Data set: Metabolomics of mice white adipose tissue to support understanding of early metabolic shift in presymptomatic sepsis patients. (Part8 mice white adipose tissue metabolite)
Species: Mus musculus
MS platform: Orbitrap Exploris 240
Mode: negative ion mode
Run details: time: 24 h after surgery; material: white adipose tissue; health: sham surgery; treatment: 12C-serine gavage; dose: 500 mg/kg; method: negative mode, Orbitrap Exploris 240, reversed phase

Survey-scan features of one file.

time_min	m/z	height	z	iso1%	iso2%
4.61	342.987	9.2e4	-	-	-
4.61	405.901	7.7e4	-	-	-
4.61	371.921	6.3e4	-	-	-
4.61	390.933	4.7e4	-	-	-
4.61	445.943	3.9e4	-	-	-
4.62	403.904	9.6e4	-	-	-
4.62	365.931	4.1e4	-	-	-
4.62	407.898	3.3e4	-	-	-
4.65	165.844	8.6e4	-	-	-
4.65	283.856	8.0e4	-	-	-
4.68	213.873	1.3e5	-	-	-
4.68	210.879	4.4e4	-	-	-
4.68	119.907	3.4e4	-	-	-
4.68	227.902	2.9e4	-	-	-
4.69	126.874	3.9e4	-	-	-
4.69	177.845	3.3e4	-	-	-
4.72	298.835	4.1e4	-	-	-
4.74	256.955	1.3e5	-	-	-
4.74	265.851	6.6e4	-	-	-
4.74	316.801	6.0e4	-	-	-
4.74	262.858	2.9e4	-	-	-
4.74	214.880	2.8e4	-	-	-
4.75	149.887	6.0e4	-	-	-
4.78	240.855	4.5e4	-	-	-
4.79	137.036	3.4e4	-	-	-
4.80	337.045	7.3e4	-	-	-
4.82	98.907	3.9e4	-	-	-
4.85	235.943	2.8e4	-	-	-
4.86	230.843	6.0e4	-	-	-
4.88	197.808	1.2e5	-	-	-
4.88	123.878	1.0e5	-	-	-
4.88	133.907	9.3e4	-	-	-
4.88	173.926	8.5e4	-	-	-
4.88	242.888	7.9e4	-	-	-
4.88	119.908	5.0e4	-	-	-
4.88	145.881	4.7e4	-	-	-
4.88	224.895	4.2e4	-	-	-
4.88	203.844	4.0e4	-	-	-
4.88	150.876	3.4e4	-	-	-
4.89	228.846	9.6e4	-	-	-
4.89	195.811	8.7e4	-	-	-
4.89	199.805	5.9e4	-	-	-
4.89	259.816	3.8e4	-	-	-
4.89	179.842	2.7e4	-	-	-
4.90	255.822	8.3e4	-	-	-
4.95	279.906	4.0e4	-	-	-
4.95	295.882	3.6e4	-	-	-
4.95	216.871	3.6e4	-	-	-
4.96	148.879	1.0e5	-	-	-
4.96	173.876	3.2e4	-	-	-
4.96	363.875	2.8e4	-	-	-
4.97	157.899	4.8e4	-	-	-
4.99	201.889	8.7e4	-	-	-
4.99	257.819	8.6e4	-	-	-
5.01	231.871	1.0e5	-	-	-
5.01	328.828	6.8e4	-	-	-
5.01	297.827	5.8e4	-	-	-
5.01	318.798	4.0e4	-	-	-
5.02	601.689	2.7e4	-	-	-
5.06	429.912	1.1e5	-	-	-
5.06	427.915	1.0e5	-	-	-
5.06	335.061	8.6e4	-	-	-
5.06	414.945	8.3e4	-	-	-
5.06	512.929	6.4e4	-	-	-
5.06	469.955	4.7e4	-	-	-
5.06	418.957	4.0e4	-	-	-
5.06	434.986	2.9e4	-	-	-
5.07	228.960	2.7e4	-	-	-
5.09	237.933	5.7e4	-	-	-
5.10	275.880	6.3e4	-	-	-
5.10	227.905	5.7e4	-	-	-
5.11	282.084	1.3e5	-	-	-
5.11	229.902	4.2e4	-	-	-
5.15	554.720	6.0e4	-	-	-
5.15	346.056	4.7e4	-	-	-
5.15	486.787	3.7e4	-	-	-
5.15	304.909	3.1e4	-	-	-
5.15	178.904	2.6e4	-	-	-
5.17	482.790	7.5e4	-	-	-
5.18	521.774	5.4e4	-	-	-
5.18	556.719	3.7e4	-	-	-
5.18	340.836	3.2e4	-	-	-
5.18	227.879	3.0e4	-	-	-
5.19	252.830	3.5e4	-	-	-
5.19	305.861	3.1e4	-	-	-
5.21	338.859	1.1e5	-	-	-
5.21	611.718	4.4e4	-	-	-
5.21	408.789	3.7e4	-	-	-
5.21	324.835	2.9e4	-	-	-
5.23	265.890	5.6e4	-	-	-
5.23	599.718	3.0e4	-	-	-
5.23	230.874	2.7e4	-	-	-
5.24	133.907	1.2e5	-	-	-
5.24	232.859	3.1e4	-	-	-
5.24	227.901	3.1e4	-	-	-
5.27	523.774	2.8e4	-	-	-
5.27	244.884	2.7e4	-	-	-
5.28	187.873	1.3e5	-	-	-
5.28	195.811	8.5e4	-	-	-
5.28	143.884	6.5e4	-	-	-
5.28	242.852	3.6e4	-	-	-
5.29	169.925	5.7e4	-	-	-
5.29	136.902	4.8e4	-	-	-
5.29	219.951	2.8e4	-	-	-
5.33	243.890	5.7e4	-	-	-
5.34	533.775	4.8e4	-	-	-
5.34	267.848	4.2e4	-	-	-
5.34	179.842	3.2e4	-	-	-
5.35	280.869	2.7e4	-	-	-
5.36	246.965	3.9e4	-	-	-
5.36	223.840	3.9e4	-	-	-
5.37	327.831	3.0e4	-	-	-
5.37	534.780	2.7e4	-	-	-
5.39	185.884	4.6e4	-	-	-
5.39	466.817	3.7e4	-	-	-
5.40	320.886	9.2e4	-	-	-
5.40	289.934	4.2e4	-	-	-
5.41	494.790	9.6e4	1	24	-
5.41	656.715	9.4e4	-	-	-
5.41	316.801	7.2e4	-	-	-
5.41	203.906	5.5e4	-	-	-
5.41	334.864	5.4e4	-	-	-
5.41	163.929	5.3e4	-	-	-
5.41	318.798	5.2e4	-	-	-
5.41	349.837	4.5e4	-	-	-
5.41	325.833	3.1e4	-	-	-
5.42	182.897	1.1e5	-	-	-
5.42	308.864	8.9e4	-	-	-
5.42	258.916	7.9e4	-	-	-
5.42	484.789	5.4e4	-	-	-
5.42	476.776	5.1e4	-	-	-
5.42	298.835	4.8e4	-	-	-
5.42	404.846	4.6e4	-	-	-
5.42	472.834	4.4e4	-	-	-
5.42	159.916	4.4e4	-	-	-
5.42	724.703	3.5e4	-	-	-
5.44	213.915	1.1e5	-	-	-
5.44	203.844	4.2e4	-	-	-
5.44	159.897	3.8e4	-	-	-
5.44	210.879	3.7e4	-	-	-
5.44	101.934	3.4e4	-	-	-
5.46	201.889	1.4e5	-	-	-
5.46	144.923	1.1e5	-	-	-
5.46	133.907	1.1e5	-	-	-
5.46	189.870	1.0e5	-	-	-
5.46	123.878	9.6e4	-	-	-
5.46	252.916	8.8e4	-	-	-
5.46	203.886	8.2e4	-	-	-
5.46	122.894	6.4e4	-	-	-
5.46	279.906	6.3e4	-	-	-
5.46	157.899	6.0e4	-	-	-
5.46	230.843	6.0e4	-	-	-
5.46	119.908	4.8e4	-	-	-
5.46	285.853	4.7e4	-	-	-
5.46	185.875	4.6e4	-	-	-
5.46	150.876	4.4e4	-	-	-
5.46	420.841	3.3e4	-	-	-
5.46	193.857	2.7e4	-	-	-
5.47	148.879	1.2e5	-	-	-
5.47	293.885	1.1e5	-	-	-
5.47	213.873	1.1e5	-	-	-
5.47	197.808	1.0e5	-	-	-
5.47	228.846	9.7e4	-	-	-
5.47	165.844	8.2e4	-	-	-
5.47	242.887	7.8e4	-	-	-
5.47	283.856	7.7e4	-	-	-
5.47	224.895	6.1e4	-	-	-
5.47	240.872	5.8e4	-	-	-
5.47	157.863	3.6e4	-	-	-
5.47	247.885	2.8e4	-	-	-
5.48	199.805	5.3e4	-	-	-
5.48	234.924	4.8e4	-	-	-
5.48	145.881	4.2e4	-	-	-
5.48	235.858	3.3e4	-	-	-
5.49	183.848	1.3e5	-	-	-
5.49	189.858	1.1e5	-	-	-
5.49	185.845	8.4e4	-	-	-
5.51	431.037	1.1e5	-	-	-
5.51	265.023	8.3e4	-	-	-
5.51	317.091	7.3e4	-	-	-
5.51	112.040	6.0e4	-	-	-
5.51	531.970	5.2e4	-	-	-
5.51	453.954	5.1e4	-	-	-
5.51	336.958	3.4e4	-	-	-
5.52	255.045	1.2e5	-	-	-
5.52	203.082	7.4e4	-	-	-
5.52	473.988	7.4e4	-	-	-
5.52	189.940	6.6e4	-	-	-
5.52	482.142	6.3e4	-	-	-
5.52	113.989	6.2e4	-	-	-
5.52	199.007	5.1e4	-	-	-
5.52	203.087	5.0e4	-	-	-
5.52	581.151	5.0e4	-	-	-
5.52	343.007	4.5e4	-	-	-
5.52	280.029	4.3e4	-	-	-
5.52	203.074	3.9e4	-	-	-
5.52	180.034	3.9e4	-	-	-
5.52	361.055	3.8e4	-	-	-
5.52	320.013	2.7e4	-	-	-
5.53	845.354	1.4e5	-	-	-
5.53	591.107	1.3e5	1	28	29
5.53	460.214	1.3e5	-	-	-
5.53	390.150	1.3e5	-	-	-
5.53	262.018	1.2e5	-	-	-
5.53	630.275	1.2e5	-	-	-
5.53	288.091	1.2e5	-	-	-
5.53	453.184	1.2e5	-	-	-
5.53	229.937	1.2e5	-	-	-
5.53	241.083	1.1e5	-	-	-
5.53	185.947	1.1e5	-	-	-
5.53	306.028	1.1e5	-	-	-
5.53	305.989	1.0e5	-	-	-
5.53	316.057	1.0e5	-	-	-
5.53	458.153	9.9e4	-	-	-
5.53	718.231	9.8e4	-	-	-
5.53	325.014	9.6e4	-	-	-
5.53	143.952	9.6e4	-	-	-
5.53	277.060	9.2e4	-	-	-
5.53	301.989	8.9e4	-	-	-
5.53	684.278	8.8e4	-	-	-
5.53	415.215	8.7e4	-	-	-
5.53	302.080	8.6e4	-	-	-
5.53	299.919	7.8e4	-	-	-
5.53	290.057	7.5e4	-	-	-
5.53	449.171	7.5e4	-	-	-
5.53	175.942	7.1e4	-	-	-
5.53	141.936	6.7e4	-	-	-
5.53	508.010	6.3e4	-	-	-
5.53	295.999	6.0e4	-	-	-
5.53	662.158	5.8e4	-	-	-
5.53	392.146	5.7e4	-	-	-
5.53	287.089	5.4e4	-	-	-
5.53	186.934	5.2e4	-	-	-
5.53	462.165	5.0e4	-	-	-
5.53	398.163	4.6e4	-	-	-
5.53	465.954	4.1e4	-	-	-
5.53	161.046	4.0e4	-	-	-
5.53	786.218	4.0e4	-	-	-
5.53	635.133	4.0e4	-	-	-
5.53	398.183	3.9e4	-	-	-
5.53	340.008	3.9e4	-	-	-
5.53	659.094	3.8e4	-	-	-
5.53	327.011	3.8e4	-	-	-
5.53	590.100	3.7e4	-	-	-
5.53	87.009	3.6e4	-	-	-
5.53	448.010	3.1e4	-	-	-
5.54	335.043	1.4e5	-	-	-
5.54	433.133	1.2e5	-	-	-
5.54	355.076	9.5e4	-	-	-
5.54	399.171	9.3e4	-	-	-
5.54	272.047	9.0e4	-	-	-
5.54	334.035	7.9e4	-	-	-
5.54	322.998	7.7e4	-	-	-
5.54	309.984	6.6e4	-	-	-
5.54	334.097	5.9e4	-	-	-
5.54	511.148	4.9e4	-	-	-
5.54	493.994	4.9e4	-	-	-
5.54	465.983	4.5e4	-	-	-
5.54	344.007	4.5e4	-	-	-
5.54	191.020	4.2e4	-	-	-
5.54	474.976	4.0e4	-	-	-
5.54	324.065	3.9e4	-	-	-
5.54	560.165	3.9e4	-	-	-
5.54	112.988	3.7e4	-	-	-
5.54	264.015	3.7e4	-	-	-
5.54	454.027	3.6e4	-	-	-
5.54	543.971	2.8e4	-	-	-
5.54	529.208	2.8e4	-	-	-
5.55	330.022	1.3e5	-	-	-
5.55	431.038	1.2e5	-	-	-
5.55	638.916	1.0e5	1	28	-
5.55	334.961	8.4e4	-	-	-
5.55	332.964	7.4e4	-	-	-
5.55	306.010	6.1e4	-	-	-
5.55	319.994	5.4e4	-	-	-
5.55	621.913	5.2e4	-	-	-
5.55	341.042	4.7e4	-	-	-
5.55	146.935	4.2e4	-	-	-
5.55	159.894	2.9e4	-	-	-
5.55	286.032	2.7e4	-	-	-
5.56	143.935	1.0e5	-	-	-
5.56	375.003	8.3e4	-	-	-
5.56	339.838	7.4e4	-	-	-
5.56	609.913	3.8e4	-	-	-
5.56	580.910	2.8e4	-	-	-
5.57	256.955	1.4e5	-	-	-
5.57	168.836	1.2e5	-	-	-
5.57	172.830	1.0e5	-	-	-
5.57	240.855	7.4e4	-	-	-
5.57	210.950	4.9e4	-	-	-
5.57	130.875	4.1e4	-	-	-
5.57	228.960	3.6e4	-	-	-
5.57	237.931	3.1e4	-	-	-
5.58	246.965	4.5e4	-	-	-
5.58	141.913	4.3e4	-	-	-
5.59	257.913	8.1e4	-	-	-
5.60	133.907	1.0e5	-	-	-
5.60	143.884	5.3e4	-	-	-
5.60	265.890	4.2e4	-	-	-
5.60	220.909	2.7e4	-	-	-
5.63	511.793	1.1e5	1	23	-
5.63	357.089	8.5e4	-	-	-
5.63	263.866	3.7e4	-	-	-
5.63	466.793	3.7e4	-	-	-
5.64	408.789	3.5e4	-	-	-
5.65	134.988	1.0e5	-	-	-
5.65	274.960	3.0e4	-	-	-
5.66	259.816	3.6e4	-	-	-
5.66	155.909	3.2e4	-	-	-
5.66	247.885	2.8e4	-	-	-
5.67	265.851	8.4e4	-	-	-
5.67	267.848	4.8e4	-	-	-
5.67	177.845	3.2e4	-	-	-
5.69	317.973	3.9e4	-	-	-
5.69	227.879	2.6e4	-	-	-
5.70	257.819	8.6e4	-	-	-
5.70	189.870	7.9e4	-	-	-
5.73	213.873	1.1e5	-	-	-
5.73	195.811	9.8e4	-	-	-
5.73	242.887	7.9e4	-	-	-
5.73	153.913	6.8e4	-	-	-
5.73	199.805	5.6e4	-	-	-
5.73	163.897	3.8e4	-	-	-
5.74	187.873	1.3e5	-	-	-
5.74	197.808	1.2e5	-	-	-
5.74	145.881	3.8e4	-	-	-
5.76	171.879	4.7e4	-	-	-
5.76	455.787	3.0e4	-	-	-
5.77	169.907	3.1e4	-	-	-
5.78	498.785	3.8e4	-	-	-
5.78	599.717	3.2e4	-	-	-
5.79	342.968	1.2e5	-	-	-
5.79	199.899	9.2e4	-	-	-
5.79	308.988	8.1e4	-	-	-
5.79	255.822	8.1e4	-	-	-
5.79	344.965	8.1e4	-	-	-
5.79	226.900	6.9e4	-	-	-
5.79	317.020	6.1e4	-	-	-
5.79	181.907	2.8e4	-	-	-
5.79	206.840	2.7e4	-	-	-
5.80	344.866	3.4e4	-	-	-
5.82	305.861	2.8e4	-	-	-
5.84	453.786	6.9e4	-	-	-
5.85	500.785	3.0e4	-	-	-
5.85	654.720	2.8e4	-	-	-
5.87	223.902	1.1e5	-	-	-
5.87	656.715	8.7e4	1	36	-
5.87	465.787	7.9e4	-	-	-
5.87	611.717	4.2e4	-	-	-
5.87	275.918	3.3e4	-	-	-
5.89	219.951	4.6e4	-	-	-
5.89	496.790	3.8e4	-	-	-
5.89	130.937	3.1e4	-	-	-
5.90	159.887	3.0e4	-	-	-
5.91	98.907	4.5e4	-	-	-
5.91	340.836	3.8e4	-	-	-
5.91	252.830	3.4e4	-	-	-
5.97	142.914	3.1e4	-	-	-
5.97	195.913	2.7e4	-	-	-
6.00	231.871	1.2e5	-	-	-
6.00	361.999	6.2e4	-	-	-
6.01	100.953	3.0e4	-	-	-
6.04	298.835	4.7e4	-	-	-
6.05	275.880	6.8e4	-	-	-
6.07	122.894	6.0e4	-	-	-
6.07	285.909	5.1e4	-	-	-
6.07	252.881	2.7e4	-	-	-
6.08	136.902	4.2e4	-	-	-
6.08	210.879	3.7e4	-	-	-
6.08	232.859	3.4e4	-	-	-
6.09	210.885	5.2e4	-	-	-
6.11	171.012	1.0e5	-	-	-
6.12	216.870	3.6e4	-	-	-
6.12	134.895	3.4e4	-	-	-
6.12	128.871	2.7e4	-	-	-
6.13	309.856	3.9e4	-	-	-
6.14	201.125	2.7e4	-	-	-
6.16	185.884	5.0e4	-	-	-
6.16	143.865	4.2e4	-	-	-
6.16	262.858	3.2e4	-	-	-
6.17	238.858	1.1e5	-	-	-
6.17	145.051	4.7e4	-	-	-
6.17	166.833	2.8e4	-	-	-
6.18	75.009	3.8e4	-	-	-
6.18	180.862	2.9e4	-	-	-
6.20	189.858	1.4e5	-	-	-
6.20	318.798	7.3e4	-	-	-
6.20	214.880	4.0e4	-	-	-
6.20	243.033	2.7e4	-	-	-
6.22	129.056	4.5e4	-	-	-
6.23	174.829	4.6e4	-	-	-
6.28	203.844	4.2e4	-	-	-
6.29	119.908	9.1e4	-	-	-
6.29	126.874	4.0e4	-	-	-
6.29	173.876	3.7e4	-	-	-
6.29	211.831	3.5e4	-	-	-
6.30	291.885	1.2e5	-	-	-
6.30	293.884	1.1e5	-	-	-
6.30	303.913	9.1e4	-	-	-
6.30	195.855	3.2e4	-	-	-
